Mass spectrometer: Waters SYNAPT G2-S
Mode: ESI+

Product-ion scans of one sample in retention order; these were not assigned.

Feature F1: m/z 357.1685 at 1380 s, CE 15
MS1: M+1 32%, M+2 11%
333.069=0.375
316.024=0.500
297.685=0.312
287.802=1.000
282.113=0.688
272.016=0.604
268.299=0.923
237.075=0.312
214.829=0.542
192.984=0.646
172.164=0.333
82.871=0.500
62.927=0.354
56.020=0.438

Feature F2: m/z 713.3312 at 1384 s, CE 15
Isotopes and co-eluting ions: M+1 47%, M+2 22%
665.243=0.125
657.732=0.097
632.678=0.127
627.413=0.103
627.159=0.185
596.237=0.127
595.243=0.085
481.327=0.130
471.798=0.097
432.000=0.123
357.085=0.298
356.070=0.152
355.065=0.567
354.058=0.134
353.054=0.356
341.350=0.103
337.998=0.105
315.033=0.274
315.022=0.137
313.021=0.270
285.902=0.101
242.002=0.094
241.000=0.112
240.003=0.371
239.004=1.000
204.907=0.083
81.074=0.083
75.017=0.101

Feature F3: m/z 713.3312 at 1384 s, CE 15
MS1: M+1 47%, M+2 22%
713.321=0.158
689.314=0.148
669.359=0.122
593.237=0.186
549.849=0.168
485.778=0.135
476.162=0.253
475.168=0.116
475.154=0.132
464.653=0.161
358.091=0.118
357.326=0.148
357.081=0.447
357.067=0.151
355.071=0.611
355.062=0.392
315.037=0.279
315.020=0.106
314.026=0.109
313.023=0.305
313.017=0.323
296.313=0.145
252.985=0.128
241.010=0.127
240.996=0.133
240.007=0.127
239.004=1.000
89.064=0.112

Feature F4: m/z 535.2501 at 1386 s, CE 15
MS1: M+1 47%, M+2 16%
513.597=0.036
435.730=0.039
417.156=0.055
404.724=0.051
370.056=0.034
298.082=0.040
298.077=0.076
297.079=0.227
273.043=0.084
272.030=0.045
271.025=0.033
257.037=0.049
257.028=0.169
256.035=0.215
255.032=0.780
254.024=0.049
254.016=0.098
253.016=0.605
217.911=0.040
194.997=0.088
194.976=0.052
192.980=0.036
180.997=0.153
180.002=0.148
179.200=0.036
179.001=1.000
169.016=0.040
59.062=0.045

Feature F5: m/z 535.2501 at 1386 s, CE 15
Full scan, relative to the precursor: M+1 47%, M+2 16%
519.816=0.049
482.332=0.036
453.871=0.036
410.696=0.065
383.383=0.032
376.212=0.051
350.684=0.043
329.178=0.082
298.052=0.036
297.074=0.086
290.819=0.040
273.041=0.081
257.030=0.168
256.032=0.153
255.033=1.000
254.017=0.078
253.016=0.377
230.994=0.049
195.072=0.035
194.996=0.127
194.975=0.057
192.981=0.079
181.001=0.064
180.995=0.034
179.999=0.170
179.001=0.825
133.092=0.037
133.009=0.056

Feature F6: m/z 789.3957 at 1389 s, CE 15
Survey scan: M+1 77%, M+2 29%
789.394=0.635
771.323=0.419
747.138=0.446
746.934=0.432
738.084=0.459
717.318=1.000
680.340=0.473
619.507=0.459
596.270=0.500
564.691=0.500
549.612=0.432
521.407=0.446
491.196=0.473
440.693=0.459
409.191=0.959
394.954=0.541
390.999=0.500
373.373=0.703
372.881=0.716
350.004=0.581
307.277=0.419
281.184=0.716
260.114=0.729
250.260=0.703
187.925=0.487
150.150=0.459
135.059=0.406
110.019=0.484

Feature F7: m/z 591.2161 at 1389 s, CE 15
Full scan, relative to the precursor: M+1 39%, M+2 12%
591.219=1.000
577.624=0.251
550.207=0.407
543.158=0.188
524.641=0.478
524.146=0.180
523.570=0.180
517.424=0.188
514.200=0.321
512.904=0.164
511.360=0.204
465.462=0.321
456.118=0.141
442.169=0.204
420.388=0.149
415.356=0.141
365.749=0.219
350.885=0.259
341.089=0.180
337.037=0.204
331.069=0.149
326.768=0.227
317.109=0.219
199.061=0.259
198.919=0.447
192.862=0.415
180.161=0.282
127.845=0.188

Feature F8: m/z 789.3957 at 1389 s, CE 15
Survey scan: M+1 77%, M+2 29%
728.549=0.395
674.380=0.605
653.216=0.947
611.124=0.421
590.645=0.395
583.269=0.790
579.527=0.421
570.428=0.605
569.096=0.421
550.453=0.500
539.702=0.500
514.896=1.000
502.063=0.658
487.662=0.605
455.283=0.763
418.019=0.631
414.023=0.395
375.010=0.421
374.998=0.532
350.255=0.605
343.170=0.553
339.397=0.395
335.737=0.500
300.176=0.368
285.890=0.421
283.004=0.474
255.000=0.816
182.893=0.500

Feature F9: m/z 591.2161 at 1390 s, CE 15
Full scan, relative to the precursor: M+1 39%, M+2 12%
591.219=1.000
587.403=0.287
586.419=0.278
527.780=0.130
508.952=0.287
507.153=0.148
476.053=0.231
473.359=0.130
464.535=0.250
414.222=0.176
370.311=0.139
370.139=0.139
365.323=0.435
358.000=0.269
347.396=0.194
314.831=0.213
238.969=0.176

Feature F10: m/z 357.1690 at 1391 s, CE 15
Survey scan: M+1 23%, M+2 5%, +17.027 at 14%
350.283=0.660
346.937=0.453
345.809=0.415
334.077=0.509
332.371=0.377
332.258=0.415
325.291=0.434
319.998=0.981
316.000=0.623
306.759=0.377
299.744=0.434
285.950=0.472
270.187=0.679
268.300=1.000
229.215=0.528
222.935=0.453
220.828=0.453
218.866=0.509
218.060=0.962
212.896=0.566
194.958=0.472
179.002=0.472
175.090=0.394
168.975=0.450
161.195=0.428
140.160=0.453
82.025=0.453
77.895=0.434

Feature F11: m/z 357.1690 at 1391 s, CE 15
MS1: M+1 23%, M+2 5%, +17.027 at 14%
355.079=0.134
352.812=0.196
343.412=0.464
332.294=0.250
322.962=0.205
317.074=0.152
314.929=0.295
313.232=0.170
305.082=0.143
296.923=0.134
288.961=0.134
281.321=0.125
269.305=1.000
268.299=0.804
267.700=0.170
260.117=0.188
249.104=0.143
195.063=0.179
192.978=0.167
153.964=0.125
92.060=0.131
91.083=0.147
91.056=0.186
91.052=0.188

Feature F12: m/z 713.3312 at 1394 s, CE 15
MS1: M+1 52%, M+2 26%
627.325=0.098
614.974=0.100
596.779=0.073
579.422=0.152
571.861=0.103
569.135=0.093
475.154=0.201
425.987=0.104
389.009=0.096
358.085=0.081
357.077=0.071
357.067=0.087
356.064=0.078
355.073=0.120
355.066=0.275
353.046=0.221
327.859=0.087
315.034=0.210
314.022=0.125
313.018=0.331
254.999=0.077
250.169=0.104
241.014=0.074
241.002=0.094
240.002=0.135
239.004=1.000
236.959=0.076
221.214=0.098
